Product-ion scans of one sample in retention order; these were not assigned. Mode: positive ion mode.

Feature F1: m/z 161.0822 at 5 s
[161.0825, 100%]
[120.0558, 93%]
[93.0449, 61%]
[96.0445, 26%]
[121.0637, 26%]
[119.0606, 21%]
[134.0715, 20%]
[95.0605, 17%]
[79.0293, 15%]
[92.0495, 10%]
[111.0553, 9%]
[108.0557, 8%]
[107.0601, 6%]
[136.0508, 5%]
[94.0528, 4%]
[94.0401, 4%]
[105.0700, 3%]
[133.1012, 3%]

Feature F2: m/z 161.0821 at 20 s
[161.0826, 100%]
[120.0557, 95%]
[93.0448, 60%]
[121.0635, 29%]
[96.0445, 26%]
[119.0603, 21%]
[134.0712, 20%]
[95.0604, 19%]
[79.0293, 15%]
[111.0555, 10%]
[92.0495, 9%]
[107.0606, 7%]
[108.0557, 6%]
[105.0702, 6%]
[136.0509, 5%]
[80.0499, 5%]
[110.0602, 4%]
[133.1015, 3%]

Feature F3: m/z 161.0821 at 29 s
[161.0825, 100%]
[120.0558, 98%]
[93.0448, 67%]
[121.0635, 32%]
[96.0445, 27%]
[119.0605, 24%]
[134.0713, 22%]
[95.0605, 19%]
[79.0293, 13%]
[111.0555, 12%]
[92.0496, 10%]
[108.0556, 7%]
[107.0604, 7%]
[136.0510, 5%]
[94.0401, 4%]
[110.0601, 4%]
[94.0525, 3%]
[144.0556, 3%]

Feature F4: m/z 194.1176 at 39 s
[194.1179, 100%]
[135.0442, 40%]
[176.1071, 7%]
[107.0492, 3%]
[148.1122, 2%]
[86.0966, 2%]
[175.1193, 1%]
[176.0708, 1%]

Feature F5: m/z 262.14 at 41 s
[244.1337, 100%]
[216.1020, 45%]
[216.1385, 42%]
[120.0808, 27%]
[218.1183, 26%]
[244.1706, 25%]
[188.1073, 25%]
[143.0278, 24%]
[244.0970, 23%]

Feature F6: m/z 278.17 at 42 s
[260.1297, 100%]
[232.1346, 54%]
[218.1179, 47%]
[163.0868, 44%]
[261.1248, 39%]
[260.0904, 29%]
[260.1625, 28%]
[216.1387, 22%]
[234.1504, 21%]
[242.1174, 15%]
[176.1073, 14%]
[126.0913, 14%]
[214.1232, 14%]
[232.0971, 13%]
[174.0917, 12%]
[231.9782, 12%]

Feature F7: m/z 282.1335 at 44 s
[282.1339, 100%]
[236.1283, 29%]
[178.0866, 16%]
[224.0921, 14%]
[194.1175, 11%]
[151.0758, 9%]
[149.0964, 8%]
[191.1070, 7%]
[240.1237, 6%]
[160.0763, 3%]
[222.1128, 3%]
[105.0701, 3%]
[176.1073, 3%]
[218.1182, 3%]
[131.0859, 2%]
[107.0855, 2%]
[264.1238, 2%]
[132.0807, 2%]

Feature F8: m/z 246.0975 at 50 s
[246.0972, 100%]
[200.0919, 31%]
[152.0708, 17%]
[210.0762, 10%]
[182.0814, 8%]
[154.0865, 8%]
[86.0966, 7%]
[146.0812, 6%]
[198.0764, 5%]
[136.0759, 5%]
[168.0658, 5%]
[122.0603, 5%]
[133.0610, 5%]
[228.0876, 4%]
[187.0980, 4%]
[124.0757, 4%]
[172.0606, 4%]
[164.0709, 4%]

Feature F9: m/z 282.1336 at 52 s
[282.1341, 100%]
[236.1282, 25%]
[178.0864, 11%]
[194.1184, 10%]
[224.0928, 10%]
[151.0754, 8%]
[149.0961, 7%]
[191.1072, 5%]
[240.1232, 5%]
[264.1244, 4%]
[222.1136, 4%]
[160.0763, 2%]
[132.0810, 2%]
[105.0701, 1%]
[264.1616, 1%]
[176.1074, 1%]
[218.1179, 1%]
[86.0968, 1%]

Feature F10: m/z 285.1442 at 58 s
[285.1446, 100%]
[197.0921, 16%]
[270.1207, 13%]
[239.1031, 7%]
[252.1105, 7%]
[239.1395, 6%]
[152.0572, 5%]
[225.1241, 4%]
[226.1312, 4%]
[153.0598, 3%]
[224.1161, 3%]
[241.0818, 3%]
[267.0974, 2%]
[267.1348, 1%]
[84.0808, 1%]
[253.1187, 1%]
[147.0802, 1%]
[211.1068, 1%]

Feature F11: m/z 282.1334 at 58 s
[282.1339, 100%]
[236.1283, 24%]
[224.0922, 12%]
[178.0862, 12%]
[194.1178, 9%]
[149.0963, 7%]
[151.0757, 7%]
[191.1071, 5%]
[150.0776, 5%]
[240.1230, 5%]
[160.0760, 4%]
[218.1185, 3%]
[105.0701, 3%]
[264.1247, 3%]
[222.1126, 3%]
[132.0812, 1%]
[111.0805, 1%]
[190.1225, 1%]

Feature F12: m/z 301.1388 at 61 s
[301.1391, 100%]
[257.0769, 17%]
[213.0872, 17%]
[286.1156, 13%]
[242.1264, 6%]
[209.0560, 5%]
[165.0659, 3%]
[237.0871, 3%]
[193.0980, 2%]
[253.1180, 2%]
[238.0956, 1%]
[239.0663, 1%]
[194.1049, 1%]
[265.1188, 1%]
[191.0820, 1%]
[255.0974, 1%]
[283.1335, 1%]
[138.0542, 1%]

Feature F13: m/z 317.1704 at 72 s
[245.1133, 100%]
[186.1002, 10%]
[230.0899, 8%]
[209.0922, 3%]

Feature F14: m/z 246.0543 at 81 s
[246.0546, 100%]
[200.0490, 59%]
[138.1027, 30%]
[95.0604, 19%]
[111.0553, 14%]
[152.0819, 8%]
[97.0761, 5%]
[109.0760, 4%]
[218.0593, 3%]
[159.0226, 3%]
[88.0392, 2%]
[135.0802, 2%]
[94.0289, 2%]
[136.0874, 1%]
[143.1178, 1%]

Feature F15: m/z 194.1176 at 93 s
[194.1176, 100%]
[135.0442, 45%]
[176.1069, 3%]
[107.0494, 3%]
[170.9737, 2%]
[148.0759, 2%]
[176.0703, 2%]
[142.9784, 1%]
[141.9704, 1%]
[149.0598, 1%]

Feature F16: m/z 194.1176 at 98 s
[194.1177, 100%]
[135.0441, 41%]
[176.1070, 3%]
[107.0495, 3%]
[176.0701, 2%]
[170.9732, 2%]
[142.9786, 2%]
[149.0599, 1%]
[148.0758, 1%]
[135.0804, 1%]
[121.0885, 1%]
[152.0712, 1%]
[148.1124, 1%]

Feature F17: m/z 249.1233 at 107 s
[249.1237, 100%]
[187.1233, 41%]
[231.1136, 20%]
[158.0965, 10%]
[172.0997, 9%]
[202.0865, 8%]
[213.1034, 5%]
[144.0808, 5%]
[231.1495, 3%]
[232.1331, 3%]
[160.0760, 2%]
[231.0762, 2%]
[132.0806, 2%]
[203.1202, 2%]
[232.0966, 2%]
[170.0968, 2%]
[205.0978, 1%]
[161.0961, 1%]

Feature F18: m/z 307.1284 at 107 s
[307.1292, 100%]
[289.1183, 23%]
[245.1290, 8%]
[289.1518, 3%]
[261.1229, 3%]
[271.1065, 2%]
[263.1389, 2%]
[145.1014, 1%]
[289.0836, 1%]
[261.0856, 1%]
[173.0593, 1%]
[290.1034, 1%]
[105.0702, 1%]
[159.1170, 1%]
[271.1348, 1%]
[143.0860, 1%]
[173.0963, 1%]
[147.1172, 1%]

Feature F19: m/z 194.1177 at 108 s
[194.1178, 100%]
[135.0443, 43%]
[176.1068, 3%]
[166.0866, 3%]
[147.1171, 3%]
[107.0493, 3%]
[170.9734, 2%]
[176.0695, 2%]
[148.1119, 2%]
[148.0760, 1%]
[142.9783, 1%]
[91.0544, 1%]
[149.0598, 1%]

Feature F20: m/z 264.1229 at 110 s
[264.1237, 100%]
[246.1118, 13%]
[218.1179, 5%]
[160.1126, 2%]
[222.1140, 2%]
[200.1078, 2%]
[218.0825, 2%]
[246.1511, 2%]
[196.0978, 1%]
[202.1227, 1%]
[220.1343, 1%]
[190.0868, 1%]
[236.1292, 1%]
[219.1133, 1%]
[178.0867, 1%]
[204.1030, 1%]
[247.1100, 1%]
[180.1393, 1%]

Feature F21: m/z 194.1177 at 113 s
[194.1178, 100%]
[135.0442, 45%]
[176.1069, 5%]
[147.1170, 4%]
[107.0495, 3%]
[166.0864, 3%]
[176.0701, 2%]
[148.1121, 2%]
[170.9731, 2%]
[148.0759, 1%]
[142.9781, 1%]
[149.0599, 1%]

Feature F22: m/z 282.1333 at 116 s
[282.1336, 100%]
[236.1284, 31%]
[178.0865, 15%]
[224.0922, 14%]
[194.1178, 11%]
[151.0756, 9%]
[149.0963, 8%]
[191.1068, 6%]
[240.1232, 6%]
[160.0759, 4%]
[222.1127, 3%]
[218.1181, 3%]
[132.0809, 2%]
[176.1072, 2%]
[264.1230, 2%]
[105.0700, 2%]
[131.0857, 2%]
[107.0856, 2%]

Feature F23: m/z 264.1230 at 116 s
[264.1234, 100%]
[246.1121, 13%]
[218.1172, 4%]
[160.1123, 3%]
[196.0970, 2%]
[228.1027, 1%]
[200.1074, 1%]
[220.1346, 1%]
[246.1510, 1%]
[222.1130, 1%]
[176.0710, 1%]
[204.1024, 1%]
[172.0759, 1%]
[247.1073, 1%]
[190.0862, 1%]
[187.0989, 1%]

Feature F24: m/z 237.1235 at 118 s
[120.0810, 100%]
[237.1239, 88%]
[219.1114, 16%]
[138.1026, 7%]
[219.0763, 5%]
[220.0973, 5%]
[191.1201, 4%]
[84.0810, 3%]
[177.0908, 3%]
[163.1117, 3%]
[135.0799, 3%]
[175.1226, 3%]
[192.1022, 3%]
[91.0545, 3%]
[193.0978, 2%]
[163.0756, 2%]
[105.0699, 2%]

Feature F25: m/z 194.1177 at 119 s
[194.1179, 100%]
[135.0443, 42%]
[176.1071, 7%]
[147.1172, 7%]
[166.0866, 5%]
[148.1122, 4%]
[107.0494, 3%]
[176.0704, 3%]
[170.9734, 2%]
[148.0762, 2%]
[91.0543, 1%]
[149.0599, 1%]
[149.0797, 1%]
[137.0797, 1%]
[177.1029, 1%]
[141.9706, 1%]

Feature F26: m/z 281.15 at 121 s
[281.1505, 100%]
[245.1290, 24%]
[263.1396, 20%]
[136.0760, 11%]
[263.1029, 6%]
[182.0816, 4%]
[148.1121, 4%]
[235.1076, 3%]
[221.0944, 2%]
[136.0624, 2%]
[264.1231, 2%]
[175.0760, 2%]
[264.0878, 2%]
[218.0825, 1%]
[162.0410, 1%]
[207.1138, 1%]
[217.0992, 1%]
[245.0915, 1%]

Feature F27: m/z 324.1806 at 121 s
[324.1811, 100%]
[163.0618, 25%]
[306.0990, 5%]
[306.1445, 4%]
[278.1055, 3%]
[307.1294, 2%]
[306.1727, 2%]
[262.1067, 2%]
[260.0936, 2%]
[288.0890, 2%]
[279.1354, 2%]
[278.1406, 2%]
[218.0829, 1%]
[288.1271, 1%]
[264.1595, 1%]
[234.1134, 1%]
[279.1057, 1%]
[264.1248, 1%]

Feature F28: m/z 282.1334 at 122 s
[282.1340, 100%]
[236.1285, 30%]
[224.0922, 15%]
[178.0865, 15%]
[194.1180, 11%]
[151.0757, 10%]
[149.0964, 10%]
[191.1070, 7%]
[240.1236, 6%]
[222.1125, 3%]
[264.1207, 3%]
[160.0758, 3%]
[105.0701, 3%]
[107.0856, 3%]
[218.1176, 3%]
[132.0812, 2%]
[136.0622, 2%]
[131.0860, 2%]

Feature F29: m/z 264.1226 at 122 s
[264.1236, 100%]
[246.1122, 11%]
[218.1177, 5%]
[160.1121, 3%]
[246.1518, 2%]
[220.1337, 2%]
[204.1023, 1%]
[228.1037, 1%]
[190.0869, 1%]
[218.0817, 1%]
[246.0778, 1%]
[202.1233, 1%]
[222.1128, 1%]
[204.1395, 1%]
[176.1066, 1%]
[247.1092, 1%]
[220.0961, 1%]
[203.0944, 1%]

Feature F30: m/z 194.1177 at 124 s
[194.1179, 100%]
[135.0442, 40%]
[176.1070, 13%]
[148.1123, 5%]
[147.1170, 4%]
[176.0711, 4%]
[166.0863, 3%]
[107.0494, 3%]
[148.0762, 2%]
[149.0598, 1%]
[170.9732, 1%]
[152.0710, 1%]

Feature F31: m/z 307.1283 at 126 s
[307.1295, 100%]
[289.1181, 21%]
[245.1290, 10%]
[263.1393, 8%]
[261.1212, 6%]
[289.0812, 4%]
[289.1535, 4%]
[271.1056, 3%]
[186.0763, 3%]
[157.1012, 3%]
[173.0963, 3%]
[145.1013, 3%]
[159.0809, 2%]
[219.1145, 2%]
[140.0709, 2%]
[262.1075, 2%]
[124.0764, 2%]
[243.1151, 2%]

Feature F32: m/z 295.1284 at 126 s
[295.1294, 100%]
[277.1180, 32%]
[259.1075, 10%]
[233.1298, 8%]
[249.1232, 6%]
[231.1125, 6%]
[278.0999, 6%]
[277.0817, 5%]
[277.1533, 5%]
[250.1080, 4%]
[179.0565, 4%]
[260.0928, 4%]
[161.0964, 4%]
[145.1018, 3%]
[251.1391, 3%]
[204.1018, 3%]
[232.0971, 3%]
[188.1069, 3%]

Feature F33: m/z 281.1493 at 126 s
[281.1496, 100%]
[245.1290, 23%]
[263.1389, 21%]
[263.1024, 5%]
[136.0617, 4%]
[162.0416, 3%]
[264.1227, 2%]
[235.1078, 2%]
[264.0875, 2%]
[236.0917, 1%]
[192.1017, 1%]
[207.1131, 1%]
[175.0751, 1%]
[217.0854, 1%]
[124.0755, 1%]
[119.0854, 1%]
[189.0906, 1%]
[237.1236, 1%]

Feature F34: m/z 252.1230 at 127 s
[234.1129, 100%]
[252.1237, 68%]
[178.0866, 25%]
[206.0808, 9%]
[234.0773, 8%]
[152.0711, 7%]
[206.1164, 6%]
[234.1464, 6%]
[216.1021, 5%]
[188.1077, 4%]
[207.1140, 4%]
[86.0968, 4%]
[160.0762, 4%]
[207.0769, 3%]
[162.0913, 3%]
[235.1080, 3%]
[124.0763, 3%]

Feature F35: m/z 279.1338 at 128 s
[279.1353, 100%]
[261.1236, 18%]
[116.0708, 18%]
[136.0760, 18%]
[261.0883, 6%]
[262.1070, 4%]
[173.0966, 3%]
[219.1135, 3%]
[124.0760, 3%]
[233.1298, 3%]
[216.1026, 3%]
[146.0604, 3%]
[187.0757, 3%]
[235.1080, 2%]
[119.0495, 2%]
[149.0236, 2%]
[159.0812, 2%]
[233.0937, 2%]

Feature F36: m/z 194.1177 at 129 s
[194.1180, 100%]
[135.0443, 41%]
[176.1074, 13%]
[148.1122, 6%]
[107.0494, 3%]
[176.0708, 2%]
[166.0868, 2%]
[148.0760, 2%]
[170.9734, 1%]
[149.0601, 1%]

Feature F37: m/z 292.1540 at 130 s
[292.1550, 100%]
[274.1444, 18%]
[96.0809, 6%]
[110.0964, 4%]
[274.1110, 3%]
[228.1383, 2%]
[246.1497, 2%]
[119.0859, 2%]
[256.1341, 1%]
[246.1149, 1%]
[275.1405, 1%]
[214.0859, 1%]
[162.0916, 1%]
[246.0907, 1%]
[83.0733, 1%]
[176.1438, 1%]
[274.0774, 1%]
[84.0811, 1%]

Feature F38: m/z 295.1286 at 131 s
[295.1295, 100%]
[277.1183, 30%]
[233.1292, 11%]
[249.1261, 7%]
[231.1167, 6%]
[259.1075, 5%]
[232.0968, 5%]
[278.1034, 5%]
[277.1541, 4%]
[277.0811, 4%]
[145.1014, 3%]
[189.0913, 3%]
[249.0860, 3%]
[175.0759, 3%]
[159.0810, 3%]
[234.1128, 3%]
[203.1045, 2%]
[203.0700, 2%]

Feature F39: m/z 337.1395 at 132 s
[337.1403, 100%]
[319.1288, 41%]
[301.1173, 12%]
[319.0910, 9%]
[291.1325, 8%]
[320.1147, 7%]
[273.1198, 7%]
[291.0966, 6%]
[275.1405, 6%]
[277.1183, 6%]
[173.0972, 5%]
[217.0863, 5%]
[201.0916, 4%]
[227.1073, 4%]
[293.1509, 4%]
[319.1613, 3%]
[274.1078, 2%]
[199.1123, 2%]

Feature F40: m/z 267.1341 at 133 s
[267.1346, 100%]
[249.1242, 35%]
[249.0882, 9%]
[221.1316, 8%]
[231.1152, 7%]
[250.1056, 6%]
[222.1128, 5%]
[205.1336, 4%]
[203.0705, 4%]
[221.0945, 4%]
[179.0824, 4%]
[204.1023, 4%]
[178.0865, 4%]
[147.0807, 4%]
[161.0961, 4%]
[175.0750, 3%]
[175.1123, 3%]
[161.0603, 3%]

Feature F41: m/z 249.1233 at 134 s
[249.1244, 100%]
[231.1497, 45%]
[231.1144, 30%]
[203.1212, 6%]
[231.0803, 5%]
[176.1070, 4%]
[188.1441, 4%]
[205.1349, 4%]
[232.0975, 3%]
[214.1230, 3%]
[204.1025, 2%]
[221.1288, 2%]
[147.0809, 2%]
[119.0858, 2%]
[203.0685, 2%]
[204.1222, 1%]
[159.1171, 1%]
[133.0656, 1%]

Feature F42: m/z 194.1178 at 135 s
[194.1175, 100%]
[135.0443, 43%]
[176.1071, 17%]
[124.0508, 7%]
[148.1123, 4%]
[166.0865, 3%]
[176.0710, 3%]
[107.0493, 2%]
[148.0753, 2%]
[149.0591, 2%]
[142.9781, 1%]
[142.0613, 1%]
[170.9733, 1%]

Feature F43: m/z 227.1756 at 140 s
[227.1759, 100%]
[209.1652, 24%]
[96.0809, 19%]
[114.0916, 14%]
[113.1075, 4%]
[79.0545, 2%]
[115.0756, 1%]
[167.0707, 1%]
[181.0861, 1%]
[163.0754, 1%]
[135.0806, 1%]
[97.0649, 1%]
[95.0491, 1%]
[109.0650, 1%]
[209.0800, 1%]
[121.0649, 1%]
[139.0760, 1%]

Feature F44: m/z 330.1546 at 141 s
[312.1437, 100%]
[266.1389, 84%]
[248.1284, 74%]
[148.0607, 53%]
[294.1330, 49%]
[202.1231, 32%]
[119.0857, 28%]
[220.1333, 24%]
[130.0500, 23%]
[276.1232, 21%]
[200.0920, 20%]
[230.1174, 19%]
[147.0808, 19%]
[217.1189, 16%]
[84.0445, 15%]
[102.0551, 13%]
[93.0700, 13%]
[152.0709, 13%]

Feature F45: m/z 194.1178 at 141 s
[194.1174, 100%]
[135.0442, 49%]
[176.1071, 11%]
[176.0705, 7%]
[124.0504, 4%]
[148.1119, 4%]
[166.0862, 4%]
[107.0494, 4%]
[148.0754, 2%]
[149.0594, 2%]
[149.0704, 2%]
[162.0910, 2%]
[167.0559, 1%]
[124.0392, 1%]
[176.1425, 1%]
[166.1226, 1%]
[142.0610, 1%]
[152.0700, 1%]

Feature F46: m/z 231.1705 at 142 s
[86.0966, 100%]
[231.1714, 6%]
[185.1650, 5%]
[132.1020, 4%]
[118.0866, 3%]

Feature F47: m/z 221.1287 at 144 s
[221.1288, 100%]
[203.1183, 28%]
[175.1237, 10%]
[193.1342, 5%]
[193.0616, 4%]
[146.0840, 3%]
[203.0447, 2%]
[163.0869, 2%]
[175.0738, 2%]
[177.0661, 2%]
[164.0948, 2%]
[175.0885, 2%]
[175.0506, 2%]
[161.0960, 2%]
[119.0854, 1%]
[188.0941, 1%]
[133.1012, 1%]
[203.0822, 1%]

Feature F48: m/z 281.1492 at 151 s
[281.1500, 100%]
[263.1390, 27%]
[245.1290, 27%]
[263.1028, 8%]
[120.0808, 3%]
[166.0865, 3%]
[235.1078, 3%]
[219.1497, 3%]
[147.0807, 3%]
[192.1024, 3%]
[264.1220, 3%]
[227.1198, 3%]
[264.0844, 3%]
[161.0962, 3%]
[189.0909, 3%]
[124.0757, 2%]
[237.1240, 2%]
[175.0874, 2%]

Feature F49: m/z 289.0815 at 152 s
[289.0828, 100%]
[271.0713, 99%]
[227.0818, 16%]
[155.1180, 15%]
[184.0758, 10%]
[188.0707, 5%]
[245.0916, 3%]
[137.1074, 3%]
[231.0840, 3%]
[181.0974, 3%]
[163.0872, 2%]

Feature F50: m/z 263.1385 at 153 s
[263.1399, 100%]
[86.0966, 27%]
[245.1296, 17%]
[245.0942, 6%]
[217.1338, 4%]
[150.0583, 3%]
[217.0974, 3%]
[227.1180, 3%]
[221.1287, 2%]
[219.1499, 2%]
[218.1176, 2%]
[145.1013, 2%]
[246.1136, 2%]
[246.0759, 2%]
[162.0919, 2%]
[143.0855, 2%]
[175.0754, 2%]
[161.0969, 2%]

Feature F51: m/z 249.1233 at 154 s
[249.1236, 100%]
[231.1136, 13%]
[127.0755, 12%]
[203.1203, 4%]
[231.1489, 3%]
[189.1041, 2%]
[204.1023, 2%]
[175.0753, 2%]
[231.0773, 1%]
[161.0961, 1%]
[232.0972, 1%]
[119.0858, 1%]
[171.0585, 1%]
[221.1281, 1%]
[86.0967, 1%]
[187.0870, 1%]
[205.1333, 1%]
[145.1014, 1%]

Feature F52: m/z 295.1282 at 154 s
[295.1293, 100%]
[277.1180, 45%]
[86.0966, 44%]
[231.1127, 18%]
[249.1230, 15%]
[277.1544, 11%]
[120.0810, 9%]
[278.1025, 8%]
[166.0866, 8%]
[277.0813, 7%]
[133.1012, 7%]
[217.0853, 6%]
[182.0811, 6%]
[189.0897, 6%]
[259.1056, 6%]
[232.0968, 6%]
[260.0922, 6%]
[124.0759, 6%]

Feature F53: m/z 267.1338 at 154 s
[267.1343, 100%]
[249.1237, 36%]
[166.0866, 26%]
[120.0808, 21%]
[249.0878, 16%]
[221.1308, 11%]
[250.1066, 10%]
[235.1078, 8%]
[204.1019, 7%]
[167.0817, 7%]
[175.0745, 7%]
[222.1128, 6%]
[176.1070, 5%]
[249.1605, 5%]
[203.1061, 5%]
[147.0808, 5%]
[161.0964, 5%]
[231.1129, 5%]

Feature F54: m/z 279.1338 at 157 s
[279.1352, 100%]
[261.1233, 25%]
[233.1297, 15%]
[163.0868, 9%]
[217.1335, 7%]
[261.0869, 5%]
[217.0986, 4%]
[243.1156, 4%]
[247.1084, 4%]
[216.1021, 4%]
[262.1064, 3%]
[145.1015, 3%]
[159.0803, 3%]
[235.1452, 3%]
[173.0964, 2%]
[133.1014, 2%]
[187.0755, 2%]
[234.1132, 2%]

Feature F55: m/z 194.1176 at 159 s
[194.1179, 100%]
[135.0442, 31%]
[176.1073, 5%]
[136.0758, 3%]
[107.0491, 3%]
[176.0697, 3%]
[137.0833, 2%]
[166.0860, 2%]
[148.0757, 2%]
[149.0602, 1%]
[86.0966, 1%]
[162.0911, 1%]

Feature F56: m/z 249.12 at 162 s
[231.1133, 100%]
[249.1240, 87%]
[203.1201, 10%]
[232.0965, 7%]
[216.0899, 7%]
[231.1469, 4%]
[188.0941, 4%]
[161.0796, 4%]
[214.0862, 4%]
[158.0962, 3%]
[160.0760, 3%]
[204.1023, 2%]
[178.1057, 2%]
[144.0811, 2%]
[185.0962, 2%]
[189.0910, 2%]

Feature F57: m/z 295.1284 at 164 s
[295.1293, 100%]
[277.1180, 53%]
[86.0966, 53%]
[166.0864, 23%]
[231.1126, 20%]
[120.0809, 20%]
[249.1228, 18%]
[277.1544, 16%]
[124.0759, 11%]
[182.0813, 10%]
[136.0759, 9%]
[189.0903, 9%]
[278.1007, 9%]
[84.0445, 9%]
[165.0547, 8%]
[161.0965, 7%]
[203.1045, 7%]
[147.0802, 6%]

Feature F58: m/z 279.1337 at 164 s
[279.1364, 100%]
[261.1233, 25%]
[247.1079, 21%]
[233.1284, 6%]
[262.1070, 5%]
[261.0862, 5%]
[216.1024, 5%]
[234.1118, 4%]
[159.0810, 4%]
[243.1159, 4%]
[122.0713, 4%]
[165.1143, 4%]
[217.1359, 4%]
[124.0759, 4%]
[235.1450, 4%]
[173.0956, 3%]
[261.1602, 3%]
[131.0855, 3%]

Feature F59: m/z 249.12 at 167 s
[231.1131, 100%]
[249.1237, 61%]
[232.0971, 9%]
[216.0896, 7%]
[203.1194, 7%]
[158.0966, 4%]
[188.0936, 4%]
[214.0863, 4%]
[172.0756, 4%]
[144.0811, 3%]

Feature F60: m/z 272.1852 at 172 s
[272.1864, 100%]
[254.1750, 20%]
[236.1647, 11%]
[208.0968, 3%]
[210.1857, 3%]
[93.0699, 3%]
[208.1703, 3%]
[81.0700, 3%]
[254.1027, 2%]
[226.1811, 2%]
[105.0699, 2%]
[95.0857, 2%]
[84.0811, 2%]
[131.0858, 2%]
[226.1079, 2%]
[91.0543, 2%]
[227.1768, 2%]
[154.1232, 2%]

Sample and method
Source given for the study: environmental samples
Instrument: Q Exactive
Preparation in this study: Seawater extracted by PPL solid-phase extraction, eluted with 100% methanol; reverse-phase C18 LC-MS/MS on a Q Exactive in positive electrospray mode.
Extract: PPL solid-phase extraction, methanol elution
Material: seawater dissolved organic matter
Method: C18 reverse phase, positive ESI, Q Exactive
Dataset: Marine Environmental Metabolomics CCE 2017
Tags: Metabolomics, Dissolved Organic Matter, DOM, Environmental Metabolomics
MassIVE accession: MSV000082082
